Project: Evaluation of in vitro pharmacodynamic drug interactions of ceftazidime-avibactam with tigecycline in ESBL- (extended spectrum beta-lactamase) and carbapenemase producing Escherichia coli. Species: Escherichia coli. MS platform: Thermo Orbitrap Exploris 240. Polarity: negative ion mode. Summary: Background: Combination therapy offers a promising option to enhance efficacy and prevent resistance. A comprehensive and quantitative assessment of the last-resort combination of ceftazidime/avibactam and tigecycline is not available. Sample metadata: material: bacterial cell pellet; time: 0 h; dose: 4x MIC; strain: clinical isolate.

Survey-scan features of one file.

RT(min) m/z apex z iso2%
13.56 60.017 7.2e4 - -
13.57 61.018 1.9e6 - -
13.58 61.018 1.9e6 - -
13.60 83.025 3.8e5 - -
13.60 313.931 2.4e5 - -
13.63 156.991 4.0e5 - -
13.64 146.966 4.5e5 - -
13.64 89.024 3.5e5 - -
13.64 258.038 1.3e5 - -
13.64 355.978 7.6e4 1 -
13.65 141.017 2.1e6 - -
13.65 83.025 3.9e5 - -
13.67 61.018 2.0e6 - -
13.67 133.014 1.2e6 - -
13.68 141.017 2.1e6 - -
13.69 61.018 1.9e6 - -
13.70 83.025 4.0e5 - -
13.72 184.986 6.4e5 1 1
13.75 146.966 4.8e5 - -
13.75 286.912 1.6e5 - -
13.77 141.017 2.1e6 - -
13.77 302.147 7.5e4 - -
13.78 232.925 1.2e5 - -
13.78 252.979 7.1e4 - -
13.80 61.018 1.9e6 - -
13.80 172.958 2.7e5 - -
13.82 808.622 1.9e5 1 -
13.83 250.982 1.8e5 1 -
13.84 141.017 2.0e6 - -
13.84 83.025 3.9e5 - -
13.85 808.957 2.2e5 3 -
13.86 429.088 4.2e5 1 10
13.86 210.932 1.7e5 - -
13.87 421.076 7.2e4 1 -
13.88 340.113 1.8e5 1 -
13.89 208.935 3.7e5 - -
13.89 356.087 7.8e4 1 -
13.90 61.018 2.0e6 - -
13.90 141.017 2.0e6 - -
13.92 106.041 1.0e5 - -
13.93 274.141 3.7e5 1 -
13.95 73.030 5.1e5 - -
13.95 89.024 3.6e5 1 -
13.95 433.132 1.2e5 1 -
13.96 115.004 1.7e5 - -
13.96 487.135 9.2e4 1 -
13.97 489.093 1.2e5 1 -
13.97 801.324 1.1e5 1 -
13.97 314.966 7.2e4 - -
13.98 191.020 8.2e5 1 -
13.98 411.150 8.2e5 1 2
13.98 205.035 3.9e5 1 -
13.98 427.124 3.9e5 1 8
13.98 390.166 3.1e5 - -
13.98 779.342 2.1e5 1 7
13.98 263.475 1.8e5 2 -
13.98 149.009 1.4e5 - -
13.98 235.992 8.3e4 - -
13.98 587.979 8.0e4 1 -
13.99 61.018 2.2e6 - -
13.99 469.120 1.8e6 1 4
13.99 505.988 1.4e6 1 4
13.99 236.988 3.0e5 - -
13.99 426.023 2.6e5 1 -
13.99 445.088 2.0e5 1 53
14.00 73.030 4.6e5 - -
14.00 83.025 4.5e5 - -
14.00 386.121 8.4e4 1 -
14.01 61.018 2.1e6 - -
14.01 449.106 1.1e5 1 -
14.01 78.959 8.4e4 - -
14.02 134.018 1.4e5 - -
14.03 527.970 9.8e4 - -
14.03 91.030 7.8e4 - -
14.05 61.018 2.0e6 - -
14.05 247.990 7.2e4 - -
14.11 194.906 2.2e6 - -
14.11 61.018 2.0e6 - -
14.12 141.017 2.0e6 - -
14.12 402.011 1.4e6 1 2
14.12 423.993 1.3e5 1 -
14.14 96.970 3.0e5 - -
14.15 184.986 8.9e5 - -
14.15 208.935 4.7e5 - -
14.15 272.883 4.3e5 - -
14.15 275.089 3.2e5 1 -
14.15 313.931 2.6e5 - -
14.15 286.912 1.5e5 - -
14.15 273.883 9.2e4 1 -
14.16 61.018 2.0e6 - -
14.16 83.025 3.8e5 - -
14.17 206.968 7.5e4 - -
14.19 61.018 1.9e6 - -
14.20 156.991 3.3e5 - -
14.20 146.966 2.8e5 - -
14.20 604.070 1.6e5 1 -
14.21 620.053 2.6e5 1 5
14.21 337.078 7.4e4 1 -
14.22 141.017 1.9e6 - -
14.23 61.018 1.9e6 - -
14.26 141.017 1.8e6 - -
14.26 277.102 1.2e5 - -
14.27 160.082 9.2e4 - -
14.27 397.213 8.4e4 - -
14.28 136.099 7.0e5 - -
14.28 178.121 5.7e5 - -
14.28 359.257 2.0e5 - -
14.28 162.098 2.0e5 - -
14.28 539.388 1.7e5 - -
14.28 237.083 1.0e5 - -
14.28 131.083 9.7e4 - -
14.29 173.105 1.3e6 1 -
14.29 261.128 3.5e5 1 -
14.29 381.239 2.3e5 - -
14.30 61.018 2.0e6 - -
14.30 83.025 4.2e5 - -
14.30 180.122 1.6e5 - -
14.30 575.365 1.3e5 - -
14.30 395.233 1.1e5 - -
14.31 742.068 4.3e5 1 6
14.33 61.018 2.1e6 - -
14.33 73.030 4.8e5 - -
14.35 172.958 5.1e5 - -
14.36 119.017 2.0e5 - -
14.36 264.102 9.1e4 - -
14.36 686.695 8.9e4 2 -
14.37 61.018 2.0e6 - -
14.39 106.041 9.9e4 - -
14.41 61.018 2.0e6 - -
14.41 141.017 1.8e6 - -
14.41 179.038 1.6e5 - -
14.42 146.966 6.3e5 - -
14.43 136.100 1.9e5 - -
14.43 260.078 1.6e5 1 -
14.46 141.017 1.8e6 - -
14.46 65.015 1.9e5 - -
14.50 141.017 1.8e6 - -
14.50 194.906 1.4e6 - -
14.52 166.975 3.2e5 - -
14.55 156.991 3.7e5 - -
14.55 61.021 7.3e4 - -
14.56 134.895 4.1e5 - -
14.57 78.959 5.4e5 - -
14.57 305.069 2.5e5 2 -
14.57 611.144 2.1e5 1 7
14.57 686.695 1.3e5 2 -
14.58 194.906 2.3e6 - -
14.58 195.906 3.0e5 1 -
14.59 191.020 6.9e5 1 -
14.59 783.219 2.4e5 2 -
14.59 151.118 1.8e5 - -
14.59 244.953 1.7e5 - -
14.59 136.892 1.4e5 - -
14.59 192.912 1.0e5 - -
14.59 226.942 8.7e4 - -
14.59 444.056 7.4e4 - -
14.60 141.017 1.8e6 - -
14.60 246.062 1.1e6 1 2
14.60 166.975 9.6e5 1 -
14.60 205.036 3.9e5 1 -
14.60 322.930 7.6e4 - -
14.61 61.018 1.9e6 - -
14.61 442.018 7.3e5 1 4
14.61 228.052 4.6e5 1 -
14.62 482.962 2.6e5 1 -
14.68 172.958 6.6e5 - -
14.68 89.024 3.6e5 - -
14.68 131.035 1.0e5 - -
14.68 319.206 8.4e4 - -
14.69 233.122 2.9e5 - -
14.69 150.115 2.3e5 - -
14.69 325.084 2.2e5 1 8
14.69 319.064 1.7e5 - -
14.69 160.083 1.0e5 - -
14.69 249.096 9.4e4 - -
14.70 227.102 2.5e5 1 -
14.70 209.077 8.9e4 - -
14.70 243.075 8.0e4 - -
14.70 230.076 7.6e4 - -
14.73 146.966 9.3e5 - -
14.73 236.096 9.2e4 - -
14.74 141.017 1.7e6 - -
14.77 346.027 7.2e4 - -
14.78 61.018 1.9e6 - -
14.79 61.018 1.9e6 - -
14.79 767.721 1.9e5 2 -
14.81 848.748 7.2e4 1 -
14.83 172.958 5.0e5 - -
14.83 630.104 7.7e4 2 -
14.84 579.027 4.2e5 1 6
14.84 402.995 1.3e5 1 -
14.84 601.009 7.8e4 1 -
14.85 61.018 1.9e6 - -
14.85 89.024 3.6e5 - -
14.85 289.010 7.4e4 2 -
14.89 134.895 2.5e5 - -
14.94 864.245 8.7e4 2 -
14.97 83.025 4.1e5 - -
14.97 106.041 1.1e5 - -
14.98 194.906 1.0e6 - -
14.98 172.958 4.6e5 - -
14.98 134.895 2.4e5 - -
15.04 763.696 2.7e5 2 -
15.05 141.017 1.8e6 - -
15.09 89.024 3.3e5 - -
15.11 73.030 5.0e5 - -
15.11 83.025 4.0e5 - -
15.14 194.906 1.2e6 - -
15.14 66.186 7.5e4 - -
15.16 119.017 2.2e5 - -
15.17 614.641 1.7e5 2 -
15.17 617.645 1.1e5 2 -
15.17 66.186 9.0e4 - -
15.18 61.018 2.0e6 - -
15.18 194.906 1.3e6 - -
15.18 156.991 3.5e5 - -
15.18 606.655 3.4e5 2 -
15.18 134.895 3.2e5 - -
15.18 179.038 1.6e5 - -
15.18 625.632 1.4e5 2 -
15.18 636.623 7.9e4 1 -
15.20 844.723 9.3e5 2 -
15.22 855.713 1.4e5 2 -
15.24 61.018 1.9e6 - -
15.24 763.696 1.7e5 2 -
15.25 141.017 1.7e6 - -
15.26 65.015 1.7e5 - -
15.30 194.906 1.1e6 - -
15.33 83.025 4.1e5 - -
15.33 89.024 3.5e5 - -
15.33 65.015 1.8e5 - -
15.36 83.025 4.0e5 - -
15.38 61.018 1.9e6 - -
15.40 172.958 4.0e5 - -
15.41 134.895 3.0e5 - -
15.43 860.220 2.6e5 2 -
15.45 240.871 2.2e5 - -
15.46 438.584 1.0e6 2 -
15.46 89.024 3.4e5 - -
15.46 237.871 1.5e5 - -
15.46 234.872 1.3e5 - -
15.47 194.906 1.6e6 - -
15.47 134.895 3.6e5 - -
15.47 160.893 1.1e5 - -
15.47 156.895 1.0e5 - -
15.47 239.872 7.9e4 - -
15.48 238.870 1.7e5 - -
15.48 162.894 1.6e5 - -
15.48 136.892 1.1e5 - -
15.48 159.894 1.1e5 - -
15.48 236.871 8.8e4 - -
15.49 61.018 1.9e6 - -
15.49 748.199 1.5e5 2 -
15.49 242.873 8.5e4 - -
15.50 560.145 8.2e4 2 -
15.51 61.018 1.9e6 - -
15.55 61.018 2.0e6 - -
15.56 172.958 4.4e5 - -
15.58 314.931 9.7e4 - -
15.59 106.041 9.5e4 - -
15.60 116.929 4.3e5 - -
15.62 481.978 1.6e5 - -
15.63 829.226 1.7e5 2 -
15.65 89.024 3.4e5 - -
15.65 432.559 2.4e5 2 -
15.66 61.018 1.9e6 - -
15.66 172.958 4.9e5 - -
15.66 156.991 3.7e5 - -
15.67 141.017 1.8e6 - -
15.68 134.895 2.4e5 - -
15.68 382.551 1.5e5 2 -
15.69 172.958 4.9e5 - -
15.69 89.025 3.6e5 - -
15.72 278.001 2.4e5 - -
15.74 165.020 3.7e5 - -
15.74 355.978 1.1e5 1 -
15.75 194.906 1.5e6 - -
15.76 61.018 2.0e6 - -
15.76 524.627 1.3e5 2 -
15.77 134.895 2.8e5 - -
15.77 614.147 9.6e4 3 -
15.78 89.024 3.7e5 - -
15.78 840.697 8.3e4 2 -
15.79 194.906 1.6e6 - -
15.81 121.030 1.3e5 - -
15.81 222.968 8.0e4 - -
15.82 668.165 5.0e5 3 -
15.82 205.036 2.9e5 1 -
15.82 306.077 1.4e5 1 -
15.83 134.895 3.6e5 - -
15.83 191.020 2.9e5 1 -
15.84 165.020 3.6e5 1 -
15.84 158.939 1.1e5 - -
15.84 247.990 9.9e4 - -
15.85 61.018 1.9e6 - -
15.85 83.025 4.4e5 - -
15.85 220.971 2.2e5 - -
15.85 75.009 8.1e4 - -
15.87 61.018 1.9e6 - -
15.89 250.982 4.2e5 - -
15.91 252.979 1.6e5 - -
15.92 141.017 1.8e6 - -
15.92 194.906 1.4e6 - -
15.93 89.024 3.8e5 - -
15.93 355.978 1.1e5 - -
15.97 60.017 2.3e6 - -
15.97 61.018 1.9e6 - -
15.97 521.984 9.0e4 - -
15.99 172.958 5.9e5 - -
15.99 156.991 3.7e5 - -
16.00 89.024 3.6e5 - -
16.01 83.025 4.2e5 - -
16.03 61.018 2.0e6 - -
16.04 172.958 6.2e5 - -
16.04 89.024 3.9e5 - -
16.06 61.018 1.8e6 - -
16.06 363.611 7.7e4 - -
16.10 61.018 1.8e6 - -
16.10 146.966 3.4e5 - -
16.13 194.906 1.7e6 - -
16.13 165.020 3.3e5 - -
16.15 116.929 4.3e5 - -
16.17 165.019 3.7e5 - -
16.18 61.018 1.8e6 - -
16.19 83.025 5.2e5 - -
16.19 106.041 1.6e5 - -
16.21 165.020 3.4e5 - -
16.22 194.906 1.8e6 - -
16.24 89.024 3.9e5 - -
16.24 338.989 1.7e5 1 -
16.25 141.017 1.5e6 - -
16.30 172.958 6.8e5 - -
16.30 210.932 3.6e5 - -
16.30 134.895 2.6e5 - -
16.31 141.017 1.5e6 - -
16.31 230.530 7.1e4 2 -
16.32 134.895 2.2e5 - -
16.33 208.935 8.2e5 - -
16.35 194.906 2.3e6 1 -
16.35 535.085 1.2e5 - -
16.36 91.030 8.4e4 - -
16.37 172.958 6.6e5 - -
16.38 116.929 5.1e5 - -
16.42 61.018 1.8e6 - -
16.44 61.018 1.9e6 - -
16.45 172.958 7.2e5 - -
16.45 286.912 4.1e5 - -
16.46 272.883 6.5e5 - -
16.46 134.895 2.6e5 - -
16.46 209.934 8.4e4 - -
16.47 116.929 6.2e5 - -
16.48 328.959 8.4e4 1 -
16.51 96.970 2.0e5 - -
16.52 73.030 4.4e5 - -
16.52 134.895 2.6e5 - -
16.52 116.973 7.8e4 - -
16.55 116.929 6.6e5 - -
16.55 73.030 4.7e5 - -
16.55 273.883 1.4e5 - -
16.55 350.861 1.0e5 - -
16.56 288.909 1.7e5 - -
16.57 61.018 1.9e6 - -
16.59 172.958 7.8e5 - -
16.59 134.895 2.4e5 - -
16.66 172.958 7.9e5 - -
16.66 91.030 1.1e5 - -
16.67 314.931 1.4e5 - -
16.67 391.909 9.1e4 - -
16.68 61.018 1.9e6 - -
16.69 65.015 2.2e5 - -
16.70 83.025 5.3e5 - -
16.70 89.025 3.6e5 - -
16.70 106.041 2.2e5 - -
16.70 179.038 1.6e5 - -
16.71 61.018 1.9e6 - -
16.75 61.018 1.9e6 - -
16.75 172.958 8.1e5 - -
16.82 61.018 1.9e6 - -
16.84 61.018 1.9e6 - -
16.85 83.025 4.8e5 - -
16.85 313.931 3.9e5 - -
16.87 60.017 2.3e6 1 -
16.88 61.018 1.9e6 - -
16.89 179.038 1.6e5 - -
16.92 61.018 1.9e6 - -
16.93 89.024 3.7e5 - -
16.95 146.966 2.7e5 - -
16.95 65.015 2.3e5 - -
16.97 83.025 4.6e5 - -
17.00 89.024 3.7e5 - -
17.01 61.018 1.9e6 - -
17.01 106.041 2.8e5 - -
17.01 65.015 2.6e5 - -
17.03 141.017 1.4e6 - -
17.07 83.025 5.3e5 - -
17.09 61.018 1.8e6 - -
17.10 89.024 3.5e5 - -
17.11 61.018 1.8e6 - -
17.13 65.015 2.6e5 1 -
17.14 61.018 1.8e6 - -
